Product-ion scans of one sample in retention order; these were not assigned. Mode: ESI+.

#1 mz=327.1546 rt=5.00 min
mass/charge;rel_int
165.0690;81
180.0075;74
185.0613;98
187.0743;91
191.0408;137
210.0606;84
213.0521;112
217.0842;88
229.0511;119
239.0652;140
241.0826;165
253.0895;112
255.0673;140
263.8786;112
267.1521;130
271.0946;280
274.9160;119
281.9260;74
285.1057;200
297.1154;74
319.9298;77
327.1579;999

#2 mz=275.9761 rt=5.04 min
mass/charge;rel_int
76.9683;103
117.9996;143
160.9821;167
161.0603;118
188.9607;113
194.0493;123
198.9293;221
198.9576;212
206.9779;113
216.9441;192
229.0851;379
229.9453;157
229.9958;394
234.9520;999
246.9496;167
247.1224;123
248.9342;221
252.9584;453
254.0385;246
258.9769;98
269.9209;157
274.2103;93

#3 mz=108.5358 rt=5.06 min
mass/charge;rel_int
78.9943;365
86.0086;602
87.0044;999
95.0096;396
96.0062;507
99.0024;222
103.0155;428

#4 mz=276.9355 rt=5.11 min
mass/charge;rel_int
74.9327;110
99.9863;290
147.0029;83
175.0400;101
180.9486;83
203.9155;124
206.9553;175
212.1101;129
212.9191;74
215.7839;78
216.9356;221
216.9685;110
229.9933;175
231.9291;87
234.9521;999
235.9461;249
246.9048;143
252.9591;483
253.9241;134
257.9655;184
258.9608;161
267.9432;120

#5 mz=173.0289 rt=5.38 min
mass/charge;rel_int
84.9578;94
91.0529;86
131.9266;65
131.9986;114
132.9306;86
133.9229;122
133.9744;114
135.9704;114
143.9996;94
149.9375;86
150.0138;999
170.9623;65

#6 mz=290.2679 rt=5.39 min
mass/charge;rel_int
122.0754;67
215.0634;87
220.9283;55
221.9304;81
240.9196;64
242.2507;278
243.2499;67
245.9657;75
251.0726;185
252.0665;72
256.9329;75
266.0779;41
272.0556;81
275.0744;72
279.9300;101
280.9762;70
290.2681;999

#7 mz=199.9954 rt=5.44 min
mass/charge;rel_int
90.9752;67
106.9938;120
140.9573;92
152.0279;113
158.0003;113
158.9636;106
159.0020;74
174.9691;103
175.9793;85
176.9740;280
180.9180;103
180.9668;96
183.1028;42
184.0469;78
185.0473;191
192.9550;78
193.9815;46
194.9770;110
198.0546;117
199.9957;999

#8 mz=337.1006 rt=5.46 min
mass/charge;rel_int
137.0017;82
163.0013;52
177.0319;76
229.0751;89
234.9398;58
240.0045;79
260.8928;86
274.9016;55
278.9554;55
285.0015;52
291.8862;70
306.6697;49
308.9296;76
312.8562;55
313.9173;107
317.9153;52
326.0142;89
327.8817;76
331.0388;64
332.9179;55
332.9433;73
337.1019;999

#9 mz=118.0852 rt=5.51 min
mass/charge;rel_int
108.9063;60
118.0856;999

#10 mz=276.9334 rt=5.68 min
mass/charge;rel_int
99.9883;110
116.9872;124
152.9551;225
193.9594;168
206.9693;110
212.9128;102
216.9684;146
228.9563;221
234.9511;999
235.9522;124
238.0250;115
238.9567;115
247.9991;119
250.9156;128
252.9388;119
252.9659;199
252.9958;195
253.9270;146
256.9574;115
257.1339;115
257.9516;212
270.2583;97

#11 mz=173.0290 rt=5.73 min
mass/charge;rel_int
84.9580;99
132.0054;161
149.9400;49
150.0141;999
156.9602;121

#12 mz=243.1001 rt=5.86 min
mass/charge;rel_int
150.8997;83
160.0387;71
161.0539;87
161.9702;67
169.0164;96
173.9878;92
186.0871;96
187.0398;158
189.0559;487
193.1148;96
201.0391;83
201.0922;79
204.0880;104
210.0665;104
213.0520;87
214.0539;96
216.0622;58
216.1000;104
219.0242;104
233.0556;179
243.0971;999

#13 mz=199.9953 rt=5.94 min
mass/charge;rel_int
95.0828;121
133.0658;85
140.9610;72
141.0616;93
158.0006;197
158.9676;68
160.0838;101
162.9351;81
167.0364;85
167.0542;137
175.9736;72
176.0170;242
176.0392;109
176.9697;399
178.9818;93
181.9904;117
185.0449;379
194.0565;93
194.9903;338
196.7859;105
199.9960;999

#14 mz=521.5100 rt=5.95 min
mass/charge;rel_int
243.0663;134
259.0963;134
292.9798;198
304.8703;143
321.9323;213
339.9192;148
340.8513;158
369.8764;134
380.8544;134
388.7943;163
391.9564;139
415.5077;168
416.1525;148
433.9394;178
442.2108;139
442.8276;148
478.9271;237
489.3094;148
498.4906;999
498.7309;173
507.4970;613
508.4875;173

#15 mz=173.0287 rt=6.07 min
mass/charge;rel_int
104.0062;86
122.0219;111
126.0877;86
126.9980;168
130.9632;78
133.0118;43
149.0140;61
149.9333;61
150.0126;999
151.0130;107
152.0260;71
161.0309;86
167.9513;71
170.0498;86
173.0261;54

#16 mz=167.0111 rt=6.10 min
mass/charge;rel_int
83.0211;80
84.9579;999
97.9923;135
102.9695;223
103.8914;152
103.9742;84
105.9571;164
125.0799;84
125.9857;847
126.9907;55
143.9933;999
145.9898;105
146.1776;55
150.0850;72
162.0034;818

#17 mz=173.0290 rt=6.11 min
mass/charge;rel_int
132.0040;94
144.0027;69
148.0025;130
150.0116;999
157.9747;90
170.0393;501

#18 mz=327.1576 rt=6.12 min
mass/charge;rel_int
183.0760;95
225.0578;95
226.0993;125
229.0475;130
240.0730;104
241.0869;125
253.0901;151
259.1006;104
264.9914;95
267.0946;95
271.0914;221
273.9019;121
278.8938;138
283.9441;130
290.9101;130
292.9089;164
292.9650;130
297.1104;376
304.9100;108
310.0908;108
322.9500;99
327.1541;999

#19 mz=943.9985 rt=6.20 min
mass/charge;rel_int
117.0538;94
129.9329;107
297.1627;116
457.9944;137
529.6991;129
532.3064;94
579.8250;129
661.7095;154
692.6896;111
715.0460;171
725.2166;90
737.0325;99
764.7866;90
773.2298;99
776.1767;171
798.7887;120
801.7027;99
808.7202;99
809.8094;99
858.6041;103
858.6901;154
943.9921;999

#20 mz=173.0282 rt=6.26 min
mass/charge;rel_int
84.9591;213
125.9839;114
130.9922;99
132.0002;84
138.9751;80
143.9966;95
149.9843;80
150.0139;999
161.9928;80
162.0305;118
167.0265;129
173.0257;68

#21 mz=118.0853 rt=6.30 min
mass/charge;rel_int
99.9484;62
118.0838;999

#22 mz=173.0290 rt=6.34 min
mass/charge;rel_int
118.9587;108
119.0813;69
122.0193;108
132.0016;517
132.9714;112
143.0005;52
143.0168;60
149.9389;56
150.0140;999
161.0370;138

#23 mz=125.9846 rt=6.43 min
mass/charge;rel_int
84.9315;51
84.9596;999
86.9605;41
99.0425;56
102.0211;85
102.9747;108
118.9982;51
120.9966;80
125.9866;92

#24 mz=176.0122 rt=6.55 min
mass/charge;rel_int
116.9955;545
132.0424;522
135.0098;772
144.0483;477
147.0406;431
152.0051;999
156.9650;477
158.0248;863
170.0396;590
170.9598;500
173.0409;409

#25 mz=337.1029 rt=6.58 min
mass/charge;rel_int
137.0006;56
182.0178;62
270.8856;64
289.8901;56
293.0282;40
294.8727;56
294.9037;129
302.9431;96
308.9124;32
312.9102;112
312.9429;88
313.9288;32
316.8837;54
323.1118;40
335.2171;46
337.1016;999

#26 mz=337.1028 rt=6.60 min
mass/charge;rel_int
92.0035;49
160.0049;52
162.9965;71
215.9543;65
234.0462;55
259.0905;84
286.8864;65
286.9279;55
294.9161;61
297.1022;68
298.0974;55
300.9730;110
303.9196;87
308.9039;113
310.8563;97
312.9315;49
314.3801;74
317.0506;74
328.9215;71
329.8886;94
334.1939;36
337.1026;999

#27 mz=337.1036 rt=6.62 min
mass/charge;rel_int
136.9210;113
161.0323;55
234.9583;78
236.1008;82
242.9242;125
259.0941;101
260.9549;82
269.0630;109
273.8795;62
282.8897;105
286.9001;70
290.9155;90
291.9153;129
293.9213;152
294.9227;113
296.9233;109
297.8965;125
317.9349;74
320.9612;94
327.9069;101
330.9257;70
337.1004;999

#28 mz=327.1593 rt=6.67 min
mass/charge;rel_int
152.0616;112
170.0728;139
211.0245;107
239.0658;350
241.0500;116
247.0727;116
247.8681;99
253.0919;99
255.0622;139
257.0921;184
267.0839;134
271.0922;358
283.8542;103
285.1082;193
285.9055;148
286.9690;99
297.0703;103
297.1060;278
297.9469;112
298.8417;103
325.2779;175
327.1553;999

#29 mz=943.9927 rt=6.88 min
mass/charge;rel_int
113.0959;139
283.0845;92
524.4064;111
552.7770;116
579.7154;97
619.8586;120
625.2556;102
628.7465;106
665.6091;130
710.1542;116
718.7339;116
746.7165;143
753.3038;130
755.0219;116
782.6420;97
790.2134;139
806.6967;106
834.6627;106
837.4446;102
842.3893;102
844.3969;116
943.9810;999

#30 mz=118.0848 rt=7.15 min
mass/charge;rel_int
77.0234;40
118.0836;999

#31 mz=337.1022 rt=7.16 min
mass/charge;rel_int
102.9668;384
135.0078;211
141.9933;481
166.9999;250
207.1061;442
208.8637;481
212.9759;423
249.9101;231
260.8590;423
268.9521;365
269.9168;769
270.9332;481
276.8636;500
294.8926;346
294.9455;269
295.9138;481
308.9476;653
310.9137;327
312.9279;999
331.9420;461
333.0665;384
335.1514;327

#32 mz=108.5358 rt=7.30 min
mass/charge;rel_int
84.0149;604
87.0035;999
91.9849;418
95.0284;813
96.0044;558

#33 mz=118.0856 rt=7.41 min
mass/charge;rel_int
76.9314;58
118.0840;999

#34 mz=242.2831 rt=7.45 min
mass/charge;rel_int
85.0988;106
129.0714;59
131.0296;49
131.0466;77
141.1629;38
161.0874;34
164.0129;59
168.0735;41
175.0368;103
178.9964;31
184.9913;34
189.0585;31
195.1059;36
199.0372;50
200.0834;32
207.1451;43
209.8529;43
227.0970;36
228.0722;38
230.0609;40
230.8930;56
242.2813;999

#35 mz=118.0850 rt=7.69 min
mass/charge;rel_int
76.9308;108
118.0851;999

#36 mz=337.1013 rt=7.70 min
mass/charge;rel_int
80.9477;85
122.0338;63
171.0825;50
171.8638;113
208.9369;69
229.0827;69
231.8900;101
232.9322;66
248.9349;101
279.8842;69
281.0820;63
282.0115;82
289.1720;79
297.8992;97
303.9475;79
308.9026;173
310.9201;94
319.0037;50
319.8948;79
324.3919;82
333.9287;57
337.1020;999

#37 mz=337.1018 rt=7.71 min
mass/charge;rel_int
179.0156;454
197.0468;477
220.1737;432
223.9365;727
230.9401;772
236.1368;545
238.1176;409
238.9480;931
252.9092;477
286.1831;500
290.8962;704
292.9087;840
294.9236;545
308.9112;953
310.9423;568
311.9648;636
312.9083;522
313.0492;386
314.9029;409
326.9138;432
330.9217;454
332.9077;999

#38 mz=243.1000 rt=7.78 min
mass/charge;rel_int
119.9961;359
131.0452;320
162.1333;346
165.0679;243
175.0288;333
187.0398;218
189.0325;410
201.0500;999
203.0305;333
203.0655;205
212.9216;243
217.9268;743
219.0694;320
221.9415;359
228.0776;141
228.9093;333
237.9909;346
239.9323;269
243.0973;960

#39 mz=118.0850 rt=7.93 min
mass/charge;rel_int
97.0064;87
118.0861;999

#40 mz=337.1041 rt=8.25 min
mass/charge;rel_int
206.9640;90
221.8670;68
252.1259;61
261.9344;72
267.0493;79
267.9414;90
271.8822;50
271.9113;75
272.8859;79
294.9154;83
305.0711;47
306.9159;97
308.9116;111
312.2549;101
316.3909;111
316.9215;115
320.2216;122
327.0937;72
327.8799;50
332.9456;108
333.0964;57
337.1026;999

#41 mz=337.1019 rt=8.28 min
mass/charge;rel_int
177.0608;58
191.8940;40
232.8788;87
242.9322;126
248.9227;65
260.8874;40
265.9338;43
270.9217;90
284.8951;83
291.0580;87
292.9133;54
292.9867;72
299.9037;87
303.0473;65
308.9079;148
310.9109;65
313.9408;90
324.8795;72
327.8755;90
329.8835;115
335.0251;76
337.1050;999

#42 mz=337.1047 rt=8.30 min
mass/charge;rel_int
81.0715;125
195.8706;91
221.0243;54
228.9852;101
260.9041;95
276.9018;61
281.0661;67
281.8963;101
293.0200;67
293.1137;61
295.9115;71
307.0190;111
313.9280;78
314.9326;47
317.0464;125
327.8835;108
332.2169;54
337.1049;999

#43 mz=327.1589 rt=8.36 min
mass/charge;rel_int
149.1214;103
151.9740;98
158.9952;141
169.0629;108
186.9860;131
196.1757;103
211.9580;211
225.1666;103
232.9393;131
239.0785;370
240.1492;103
252.9923;117
271.0984;474
274.9001;117
276.9142;103
277.3127;103
278.9376;127
279.0036;155
297.1067;216
298.8727;131
325.2028;131
327.1551;999

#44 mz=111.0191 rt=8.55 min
mass/charge;rel_int
87.0025;360
88.0234;749
89.0036;198
96.0088;507
97.0085;999
97.0279;257
98.0093;206
99.0133;191
100.0115;169
105.0131;272
106.0146;441
106.0329;220
111.0176;184

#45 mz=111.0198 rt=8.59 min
mass/charge;rel_int
86.9864;175
87.0072;719
96.0095;158
97.0085;859
99.0124;298
100.0322;570
106.0140;999
107.0097;202
108.0157;237

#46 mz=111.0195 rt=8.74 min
mass/charge;rel_int
77.9984;303
79.0168;164
87.0046;987
87.9898;354
90.9482;240
97.0080;999
98.0031;430
99.0139;417
100.0177;367
101.0052;367
102.0948;329
105.9961;329
106.0176;417
107.0125;354

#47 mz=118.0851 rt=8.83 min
mass/charge;rel_int
96.9837;59
118.0843;999

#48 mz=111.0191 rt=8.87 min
mass/charge;rel_int
78.9996;308
87.0038;999
88.0039;663
88.0238;205
96.0071;233
97.0083;850
97.0270;261
97.9804;383
100.0117;318
106.0216;224
106.0347;299
107.0116;663
111.0223;355

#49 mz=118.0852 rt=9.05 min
mass/charge;rel_int
98.9736;79
118.0843;999

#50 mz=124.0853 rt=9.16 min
mass/charge;rel_int
84.9590;41
102.9087;31
103.0687;27
107.8769;21
110.0368;74
115.9621;60
124.0851;999

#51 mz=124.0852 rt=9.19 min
mass/charge;rel_int
84.9584;50
101.9858;52
109.0323;66
115.9651;41
124.0862;999

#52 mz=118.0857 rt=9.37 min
mass/charge;rel_int
101.9468;40
118.0850;999

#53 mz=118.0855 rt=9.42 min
mass/charge;rel_int
76.9273;98
112.9548;44
118.0843;999

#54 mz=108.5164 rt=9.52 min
mass/charge;rel_int
86.9993;130
89.6007;142
97.0093;100
98.5130;999
100.5216;113
106.5256;105

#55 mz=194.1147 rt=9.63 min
mass/charge;rel_int
99.9873;85
135.0423;90
142.9623;81
152.0294;112
153.1224;140
170.0401;230
172.0132;99
194.1151;999

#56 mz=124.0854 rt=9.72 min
mass/charge;rel_int
82.0650;56
84.9567;58
100.0293;53
107.0595;22
114.0072;46
115.9636;32
124.0853;999

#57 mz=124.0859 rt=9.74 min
mass/charge;rel_int
102.9670;44
109.0249;53
110.0348;47
124.0845;999

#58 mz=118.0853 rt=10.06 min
mass/charge;rel_int
108.0180;67
118.0853;999

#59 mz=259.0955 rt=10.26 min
mass/charge;rel_int
174.9016;51
177.0454;47
189.0510;57
199.0950;47
205.0474;123
205.9640;47
211.0763;51
216.0479;49
216.9282;66
217.0517;163
224.9317;53
227.0701;115
229.0497;197
230.0508;195
234.9477;57
241.0801;47
243.0619;129
244.0672;72
252.9439;180
253.9418;45
254.9491;49
259.0931;999

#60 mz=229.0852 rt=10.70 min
mass/charge;rel_int
119.9720;65
130.0763;54
143.0481;42
159.0364;49
163.9401;44
168.9764;35
174.1026;47
175.0381;86
176.0385;40
186.0630;60
186.9472;76
186.9768;52
187.0423;40
187.0687;40
204.8378;35
211.0796;45
213.0533;106
214.0866;40
218.0511;37
223.9371;54
223.9633;39
229.0832;999

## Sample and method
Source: Citrus sinensis
Instrument: maXis 4G
Preparation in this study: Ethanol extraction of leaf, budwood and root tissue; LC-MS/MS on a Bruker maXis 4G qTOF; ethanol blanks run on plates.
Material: Leaf
Genotype: rootstock Swingle
Strain: Valencia scion
Setting: orchard grove
Disease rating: 5
Extract: ethanol
Dataset: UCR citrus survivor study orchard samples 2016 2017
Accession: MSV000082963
